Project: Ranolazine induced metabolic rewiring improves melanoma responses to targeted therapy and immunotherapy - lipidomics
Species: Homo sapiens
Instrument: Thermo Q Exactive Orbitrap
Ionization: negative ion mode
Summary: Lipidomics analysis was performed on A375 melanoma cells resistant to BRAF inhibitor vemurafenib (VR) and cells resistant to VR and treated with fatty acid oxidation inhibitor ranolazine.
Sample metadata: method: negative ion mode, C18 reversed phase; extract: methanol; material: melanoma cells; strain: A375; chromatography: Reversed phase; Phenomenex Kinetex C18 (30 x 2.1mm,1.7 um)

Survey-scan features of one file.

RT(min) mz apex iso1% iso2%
1.69 381.047 5.0e4 - -
1.69 570.069 3.3e4 - -
1.69 510.047 3.1e4 - -
1.69 573.043 2.9e4 - -
1.69 587.991 2.6e4 - -
1.69 646.055 2.5e4 - -
1.69 572.098 2.0e4 - -
1.69 141.055 1.4e4 - -
1.69 312.227 1.3e4 - -
1.69 316.213 1.3e4 - -
1.69 309.154 1.3e4 - -
1.69 237.150 1.2e4 - -
1.69 665.027 1.1e4 - -
1.69 281.176 9.2e3 - -
1.69 283.248 8.9e3 - -
1.69 623.967 1.9e4 - -
1.69 586.043 1.7e4 - -
1.69 572.066 1.5e4 - -
1.69 389.255 1.4e4 - -
1.69 539.676 1.3e4 - -
1.69 329.197 1.2e4 - -
1.69 170.081 1.2e4 - -
1.69 345.229 1.1e4 - -
1.69 575.040 1.1e4 - -
1.69 399.312 1.1e4 - -
1.69 228.169 1.1e4 - -
1.69 397.223 9.5e3 - -
1.69 300.153 9.3e3 - -
1.70 329.234 2.4e4 - -
1.70 309.207 2.1e4 - -
1.70 219.977 1.3e4 - -
1.70 383.044 1.3e4 - -
1.70 277.185 1.2e4 - -
1.70 361.224 9.5e3 - -
1.70 299.027 8.1e3 - -
1.71 501.271 1.1e4 - -
1.71 271.941 1.1e4 - -
1.71 593.123 1.1e4 - -
1.71 230.977 1.1e4 - -
1.71 361.243 9.6e3 - -
